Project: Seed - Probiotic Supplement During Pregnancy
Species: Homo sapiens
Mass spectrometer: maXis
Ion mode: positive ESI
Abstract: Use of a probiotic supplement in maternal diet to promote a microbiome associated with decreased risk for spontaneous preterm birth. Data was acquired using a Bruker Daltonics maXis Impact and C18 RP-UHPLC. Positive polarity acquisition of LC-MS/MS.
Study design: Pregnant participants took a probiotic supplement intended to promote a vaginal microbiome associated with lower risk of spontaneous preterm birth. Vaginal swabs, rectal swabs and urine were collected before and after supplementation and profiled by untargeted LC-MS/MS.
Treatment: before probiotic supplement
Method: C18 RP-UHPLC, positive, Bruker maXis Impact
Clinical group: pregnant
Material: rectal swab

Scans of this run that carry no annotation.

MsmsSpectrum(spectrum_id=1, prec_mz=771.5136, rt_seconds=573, ms2=[(115.077, 49), (117.092, 43), (175.134, 26), (331.208, 22), (387.237, 19), (389.250, 45), (445.275, 26), (447.293, 55), (505.332, 42), (563.374, 36), (621.418, 32), (679.461, 39), (737.500, 27), (771.515, 100)])

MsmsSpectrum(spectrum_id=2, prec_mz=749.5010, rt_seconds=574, ms2=[(175.133, 6), (337.101, 5), (725.495, 5), (746.942, 7), (747.532, 6), (749.498, 100)])

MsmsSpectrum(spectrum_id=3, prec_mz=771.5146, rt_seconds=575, ms2=[(115.076, 9), (117.091, 10), (175.135, 5), (387.236, 6), (389.250, 8), (445.279, 6), (447.293, 12), (503.323, 4), (505.333, 8), (563.376, 7), (621.417, 7), (679.459, 6), (737.505, 5), (771.513, 100)])

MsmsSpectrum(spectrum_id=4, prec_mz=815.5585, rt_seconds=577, ms2=[(80.949, 1), (117.093, 1), (284.815, 1), (786.540, 1), (787.036, 1), (813.538, 1), (815.558, 100)])

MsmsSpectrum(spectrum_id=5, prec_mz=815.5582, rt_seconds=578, ms2=[(814.551, 3), (815.056, 5), (815.559, 100), (815.895, 1)])

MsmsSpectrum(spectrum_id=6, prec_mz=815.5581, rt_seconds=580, ms2=[(814.550, 6), (815.052, 5), (815.559, 100)])

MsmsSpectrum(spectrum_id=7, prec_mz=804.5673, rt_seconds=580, ms2=[(117.092, 100), (157.104, 37), (175.133, 84), (186.124, 54), (233.176, 49), (331.210, 38), (389.251, 98), (447.294, 97), (505.335, 97), (563.375, 90), (621.419, 90), (679.457, 48), (737.498, 51), (795.541, 43)])

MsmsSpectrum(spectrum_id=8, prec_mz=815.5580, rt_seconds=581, ms2=[(814.550, 7), (815.052, 7), (815.558, 100)])

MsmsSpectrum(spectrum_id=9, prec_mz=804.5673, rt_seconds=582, ms2=[(115.076, 43), (117.092, 92), (157.105, 36), (157.122, 38), (175.133, 75), (186.124, 53), (389.252, 95), (447.291, 100), (505.334, 93), (563.376, 82), (621.418, 79), (679.457, 77), (737.502, 54), (795.543, 40)])

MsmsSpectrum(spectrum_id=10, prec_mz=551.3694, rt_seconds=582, ms2=[(160.980, 1), (174.072, 4), (191.020, 2), (203.093, 2), (232.116, 3), (247.047, 1), (249.056, 2), (284.817, 2), (307.114, 2), (389.254, 2), (447.300, 3), (481.227, 2), (505.342, 2), (551.368, 100)])

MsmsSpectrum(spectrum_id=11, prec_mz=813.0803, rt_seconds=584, ms2=[(175.134, 55), (186.123, 95), (233.175, 69), (331.210, 41), (389.254, 79), (445.282, 33), (447.290, 74), (505.331, 65), (563.375, 92), (564.384, 40), (621.422, 63), (622.424, 44), (677.442, 34), (679.461, 100)])

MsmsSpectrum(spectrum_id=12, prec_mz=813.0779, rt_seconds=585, ms2=[(117.092, 74), (186.121, 51), (215.147, 60), (233.172, 51), (389.250, 81), (447.292, 100), (505.331, 90), (506.334, 58), (563.371, 68), (621.424, 97), (622.416, 59), (679.459, 98), (737.496, 94), (795.544, 52)])

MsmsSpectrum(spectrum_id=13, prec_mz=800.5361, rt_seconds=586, ms2=[(115.076, 13), (117.091, 26), (175.133, 20), (233.175, 12), (389.250, 25), (447.292, 29), (503.318, 12), (505.333, 25), (563.376, 28), (621.418, 25), (679.458, 21), (737.501, 17), (795.541, 12), (800.533, 100)])

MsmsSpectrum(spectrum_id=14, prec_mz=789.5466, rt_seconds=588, ms2=[(87.045, 75), (99.082, 25), (108.087, 51), (115.076, 50), (117.092, 100), (137.108, 27), (157.123, 27), (175.133, 45), (233.175, 33), (359.208, 25), (417.247, 34), (475.288, 28), (533.323, 22), (786.535, 27)])

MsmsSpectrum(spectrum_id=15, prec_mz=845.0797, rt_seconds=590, ms2=[(115.963, 1), (175.134, 1), (215.143, 1), (337.107, 2), (389.247, 1), (816.064, 2), (841.513, 1), (843.569, 9), (845.080, 100)])

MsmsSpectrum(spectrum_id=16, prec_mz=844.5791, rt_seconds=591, ms2=[(563.381, 1), (843.052, 1), (844.578, 100)])

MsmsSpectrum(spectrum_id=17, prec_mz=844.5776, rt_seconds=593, ms2=[(843.570, 10), (844.073, 9), (844.579, 100), (844.927, 1)])

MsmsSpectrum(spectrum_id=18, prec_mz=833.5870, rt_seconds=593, ms2=[(117.092, 91), (157.104, 42), (157.122, 46), (175.134, 54), (186.124, 43), (389.251, 84), (447.293, 100), (505.335, 71), (563.378, 65), (564.379, 28), (621.418, 62), (679.459, 61), (737.503, 54), (795.541, 38)])

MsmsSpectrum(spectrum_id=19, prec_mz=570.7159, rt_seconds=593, ms2=[(115.966, 1), (117.089, 1), (174.073, 2), (191.021, 1), (232.110, 1), (233.111, 1), (247.045, 1), (249.060, 1), (365.147, 1), (505.327, 1), (570.716, 100)])

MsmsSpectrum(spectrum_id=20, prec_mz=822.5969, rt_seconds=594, ms2=[(87.045, 26), (99.081, 25), (108.087, 44), (115.076, 36), (117.092, 89), (137.108, 18), (157.123, 22), (166.128, 32), (173.118, 10), (175.134, 100), (233.174, 42), (291.214, 12), (367.268, 16), (425.313, 11)])

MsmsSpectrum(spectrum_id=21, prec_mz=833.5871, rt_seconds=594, ms2=[(115.077, 39), (117.091, 85), (157.104, 42), (157.122, 39), (175.134, 64), (186.124, 53), (389.251, 88), (447.292, 100), (505.334, 91), (563.376, 88), (621.417, 65), (679.456, 67), (737.501, 62), (795.542, 44)])

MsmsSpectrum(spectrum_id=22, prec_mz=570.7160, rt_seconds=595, ms2=[(160.983, 1), (174.072, 3), (203.094, 1), (209.032, 1), (247.041, 1), (249.063, 1), (307.102, 1), (365.141, 1), (423.192, 1), (447.291, 1), (505.329, 1), (539.271, 1), (568.567, 1), (570.716, 100)])

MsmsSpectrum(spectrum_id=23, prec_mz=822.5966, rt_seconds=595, ms2=[(87.045, 26), (99.082, 24), (108.087, 75), (115.077, 34), (117.091, 88), (137.107, 45), (157.123, 44), (166.127, 27), (175.134, 100), (233.174, 43), (291.217, 20), (309.229, 13), (367.271, 18), (425.309, 13)])

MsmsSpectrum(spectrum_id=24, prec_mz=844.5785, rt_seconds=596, ms2=[(843.570, 10), (844.072, 10), (844.578, 100)])

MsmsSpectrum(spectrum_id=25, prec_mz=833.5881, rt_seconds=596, ms2=[(117.092, 79), (157.104, 44), (157.122, 35), (175.134, 66), (186.124, 46), (233.175, 38), (389.251, 83), (447.292, 100), (505.334, 85), (563.375, 75), (621.416, 73), (679.459, 71), (737.501, 60), (795.543, 43)])

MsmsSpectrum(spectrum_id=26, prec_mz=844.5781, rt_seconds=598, ms2=[(843.570, 9), (844.072, 10), (844.578, 100)])

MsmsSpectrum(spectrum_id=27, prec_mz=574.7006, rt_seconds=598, ms2=[(174.072, 11), (209.030, 6), (247.045, 8), (249.063, 9), (307.106, 12), (365.144, 8), (423.187, 7), (505.332, 9), (563.375, 8), (571.045, 20), (571.385, 100), (571.719, 52), (572.051, 23), (572.383, 8)])

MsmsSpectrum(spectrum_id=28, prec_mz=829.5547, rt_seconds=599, ms2=[(115.076, 21), (117.091, 38), (175.133, 35), (186.124, 16), (233.175, 17), (389.251, 41), (447.292, 45), (505.334, 47), (563.374, 37), (621.416, 38), (679.457, 34), (737.500, 33), (795.540, 24), (829.553, 100)])

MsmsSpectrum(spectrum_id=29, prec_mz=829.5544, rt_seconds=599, ms2=[(115.076, 17), (117.091, 34), (175.134, 25), (233.175, 15), (331.207, 14), (389.250, 33), (447.293, 43), (505.334, 38), (563.374, 30), (621.415, 33), (679.459, 30), (737.499, 27), (795.538, 21), (829.556, 100)])

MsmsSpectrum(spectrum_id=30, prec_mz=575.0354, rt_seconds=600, ms2=[(174.073, 10), (247.045, 17), (249.063, 18), (251.059, 11), (305.093, 12), (307.101, 13), (365.146, 19), (423.189, 12), (505.334, 21), (563.374, 19), (571.383, 16), (571.718, 100), (572.048, 35), (572.388, 12)])
